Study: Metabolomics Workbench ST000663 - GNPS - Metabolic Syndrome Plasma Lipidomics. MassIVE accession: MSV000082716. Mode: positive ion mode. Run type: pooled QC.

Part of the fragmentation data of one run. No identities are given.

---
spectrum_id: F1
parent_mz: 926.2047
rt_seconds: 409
ms2:
  223.064: 113
  266.998: 96
  281.051: 231
  282.051: 90
  283.049: 88
  297.083: 93
  299.068: 96
  341.018: 280
  342.018: 129
  343.016: 165
  355.070: 1000
  356.070: 505
  357.068: 620
  371.101: 948
  372.102: 457
  373.099: 572
  429.088: 651
  430.088: 442
  431.086: 594
  445.119: 490
  446.120: 303
  447.117: 464
  503.106: 75
  504.107: 69
  505.104: 111
  519.137: 72
  521.135: 114
  891.227: 944

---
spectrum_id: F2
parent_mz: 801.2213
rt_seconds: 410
ms2:
  59.064: 148
  184.073: 73
  185.074: 6
  186.072: 10
  391.310: 9
  392.292: 6
  479.189: 13
  579.519: 14
  603.532: 15
  741.548: 16
  767.615: 36
  768.562: 16
  768.611: 12
  769.634: 8
  783.588: 8
  792.609: 23
  792.623: 13
  793.599: 32
  797.623: 8
  801.228: 1000

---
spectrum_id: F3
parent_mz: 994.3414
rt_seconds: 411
ms2:
  88.113: 211
  355.069: 24
  429.091: 16
  586.435: 19
  671.050: 7
  737.205: 25
  786.583: 53
  808.532: 22
  808.589: 18
  809.089: 24
  809.116: 37
  810.624: 22
  811.597: 22
  820.608: 7
  821.071: 30
  832.570: 77
  911.007: 23
  934.084: 32
  959.232: 8
  959.295: 40
  963.003: 24
  994.342: 1000

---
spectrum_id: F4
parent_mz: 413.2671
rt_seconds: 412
ms2:
  86.100: 5
  163.016: 6
  181.178: 5
  189.012: 11
  234.895: 6
  292.999: 6
  301.141: 52
  319.194: 150
  320.197: 21
  321.205: 5
  322.210: 7
  323.219: 10
  337.201: 21
  341.230: 5
  347.227: 19
  413.265: 1000

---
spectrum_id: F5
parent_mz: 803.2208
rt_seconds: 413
ms2:
  59.064: 260
  184.074: 552
  186.080: 44
  413.265: 524
  502.335: 135
  506.347: 109
  633.541: 41
  733.553: 131
  760.588: 1000
  761.582: 133
  786.588: 452
  787.582: 396
  787.622: 147
  788.603: 486
  788.622: 91
  792.600: 363
  793.604: 363
  793.632: 136
  794.604: 477
  795.598: 261
  795.635: 227
  796.600: 136

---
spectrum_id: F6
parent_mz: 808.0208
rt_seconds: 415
ms2:
  184.074: 411
  185.077: 28
  786.599: 765
  787.599: 1000
  788.608: 93

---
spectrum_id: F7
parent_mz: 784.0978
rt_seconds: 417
ms2:
  125.000: 46
  184.073: 1000
  185.075: 86
  600.511: 190
  724.506: 33
  724.533: 33
  758.562: 67

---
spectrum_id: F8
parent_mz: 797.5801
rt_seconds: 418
ms2:
  146.982: 23
  184.073: 375
  185.077: 25
  502.333: 54
  506.373: 20
  603.523: 45
  625.510: 128
  739.621: 27
  739.647: 30
  749.509: 153
  786.599: 1000
  787.594: 24
  789.632: 22

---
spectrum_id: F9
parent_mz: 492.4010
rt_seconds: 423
ms2:
  60.084: 35
  100.113: 21
  102.129: 1000
  251.047: 121
  307.110: 97
  363.172: 346
  419.234: 179
  475.170: 49
  475.297: 391
  492.406: 308

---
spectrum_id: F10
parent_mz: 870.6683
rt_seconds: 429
ms2:
  184.073: 102
  808.406: 25
  812.613: 1000
  853.709: 29
  870.669: 228

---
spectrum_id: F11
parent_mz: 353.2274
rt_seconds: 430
ms2:
  353.151: 112
  353.227: 1000
  353.265: 89
  353.364: 154

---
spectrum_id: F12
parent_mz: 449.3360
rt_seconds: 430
ms2:
  59.062: 1000
  327.233: 21
  449.336: 938

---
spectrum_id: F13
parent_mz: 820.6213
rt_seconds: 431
ms2:
  184.074: 150
  355.073: 6
  429.235: 5
  430.236: 14
  667.222: 5
  760.546: 5
  761.543: 15
  762.596: 119
  781.606: 7
  820.614: 1000

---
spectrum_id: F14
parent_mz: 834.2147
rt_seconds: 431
ms2:
  223.070: 7
  267.002: 49
  281.054: 62
  297.094: 26
  339.038: 37
  341.014: 28
  341.027: 15
  355.069: 289
  355.107: 37
  371.100: 230
  429.091: 124
  445.102: 35
  445.122: 224
  503.108: 22
  528.309: 34
  650.515: 25
  651.518: 13
  774.578: 28
  775.527: 42
  803.071: 42
  803.107: 42
  804.053: 28
  834.224: 1000

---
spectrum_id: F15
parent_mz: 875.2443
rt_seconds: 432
ms2:
  59.067: 55
  135.118: 111
  184.079: 65
  575.481: 1000
  575.500: 933
  576.489: 114
  577.518: 592
  577.536: 343
  579.543: 115
  601.506: 857
  601.533: 97
  603.533: 176
  803.125: 270
  814.498: 521
  845.027: 277

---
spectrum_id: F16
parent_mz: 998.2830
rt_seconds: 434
ms2:
  221.084: 24
  223.063: 32
  266.999: 38
  281.051: 124
  285.010: 16
  295.103: 10
  297.082: 37
  299.062: 33
  341.019: 130
  355.070: 403
  359.029: 32
  371.102: 481
  415.036: 32
  429.088: 359
  445.120: 324
  503.107: 189
  519.137: 70
  577.124: 11
  593.157: 14
  651.146: 10
  725.163: 19
  741.193: 16
  947.219: 19
  963.250: 278
  995.080: 16
  998.285: 1000

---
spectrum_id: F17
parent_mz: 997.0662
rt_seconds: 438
ms2:
  341.014: 151
  429.090: 338
  810.589: 930
  936.601: 1000

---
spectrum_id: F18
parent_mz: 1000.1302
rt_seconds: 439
ms2:
  223.064: 83
  267.000: 109
  281.050: 283
  282.053: 93
  283.045: 94
  297.081: 108
  299.063: 78
  341.017: 264
  342.018: 114
  343.016: 128
  355.069: 1000
  356.070: 421
  357.068: 468
  359.026: 72
  371.100: 796
  372.103: 405
  373.097: 404
  429.087: 630
  430.087: 343
  431.087: 420
  445.122: 437
  446.123: 269
  447.117: 323
  503.105: 200
  504.108: 169
  505.103: 254
  521.135: 87
  965.248: 724

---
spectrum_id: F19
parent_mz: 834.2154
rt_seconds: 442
ms2:
  223.063: 46
  266.999: 37
  281.051: 88
  285.012: 13
  297.083: 32
  299.062: 25
  341.017: 112
  355.070: 373
  359.029: 22
  371.101: 411
  415.038: 10
  429.087: 220
  445.120: 263
  447.097: 23
  503.108: 22
  519.138: 28
  650.582: 27
  774.578: 36
  834.218: 1000

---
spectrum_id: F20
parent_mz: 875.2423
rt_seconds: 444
ms2:
  59.063: 120
  184.072: 7
  575.503: 39
  575.530: 21
  577.503: 25
  577.525: 21
  583.346: 6
  601.518: 82
  787.582: 10
  787.617: 7
  788.599: 12
  844.087: 5
  857.778: 29
  872.001: 8
  875.243: 1000

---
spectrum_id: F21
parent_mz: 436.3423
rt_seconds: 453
ms2:
  57.075: 32
  71.089: 96
  88.116: 107
  149.023: 1000
  169.900: 83
  256.970: 102
  275.161: 506
  289.981: 217
  376.021: 138
  376.284: 124
  391.285: 435
  406.309: 343
  419.283: 174
  419.312: 305
  419.345: 131

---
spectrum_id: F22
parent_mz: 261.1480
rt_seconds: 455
ms2:
  54.994: 88
  98.975: 1000
  99.977: 59
  99.981: 283
  140.000: 245
  141.041: 35
  158.994: 299
  160.000: 131
  160.040: 37

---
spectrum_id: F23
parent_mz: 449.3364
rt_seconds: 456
ms2:
  59.063: 842
  162.946: 24
  238.955: 26
  262.254: 27
  300.983: 23
  419.309: 165
  449.337: 1000

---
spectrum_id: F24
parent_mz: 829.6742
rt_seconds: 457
ms2:
  184.072: 222
  478.376: 11
  732.542: 40
  794.593: 56
  829.669: 1000

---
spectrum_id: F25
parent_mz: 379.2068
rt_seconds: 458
ms2:
  149.019: 41
  149.031: 41
  172.947: 44
  196.942: 94
  214.957: 1000
  232.960: 153
  256.967: 376
  257.002: 54
  258.971: 323
  274.975: 333
  319.067: 239

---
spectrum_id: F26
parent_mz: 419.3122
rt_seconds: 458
ms2:
  85.103: 86
  149.023: 1000
  162.949: 179
  198.952: 198
  384.336: 184
  402.330: 376
  410.307: 190

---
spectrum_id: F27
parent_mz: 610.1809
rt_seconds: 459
ms2:
  73.048: 27
  73.064: 14
  147.066: 25
  221.084: 92
  266.997: 104
  268.982: 21
  281.050: 127
  285.006: 27
  326.966: 47
  344.978: 16
  355.070: 573
  400.981: 34
  400.996: 45
  418.991: 18
  489.049: 19
  575.499: 48
  577.140: 31
  610.184: 1000

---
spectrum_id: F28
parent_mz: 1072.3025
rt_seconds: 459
ms2:
  221.085: 29
  223.064: 27
  267.000: 34
  281.052: 116
  285.010: 13
  295.104: 14
  297.083: 34
  299.061: 32
  341.018: 117
  355.070: 393
  359.029: 28
  369.123: 10
  371.102: 435
  415.038: 31
  429.089: 316
  445.120: 336
  503.107: 164
  519.138: 71
  577.124: 51
  593.156: 14
  667.177: 12
  741.192: 9
  799.179: 18
  815.207: 24
  1021.236: 28
  1037.268: 322
  1068.853: 19
  1072.303: 1000

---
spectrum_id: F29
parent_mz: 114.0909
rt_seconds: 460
ms2:
  55.061: 50
  69.077: 167
  79.053: 67
  96.083: 107
  114.093: 1000

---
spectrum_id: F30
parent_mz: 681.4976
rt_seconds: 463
ms2:
  440.207: 26
  495.263: 81
  496.269: 122
  551.325: 62
  552.328: 204
  607.389: 44
  608.393: 328
  663.455: 45
  664.456: 1000
  681.489: 83
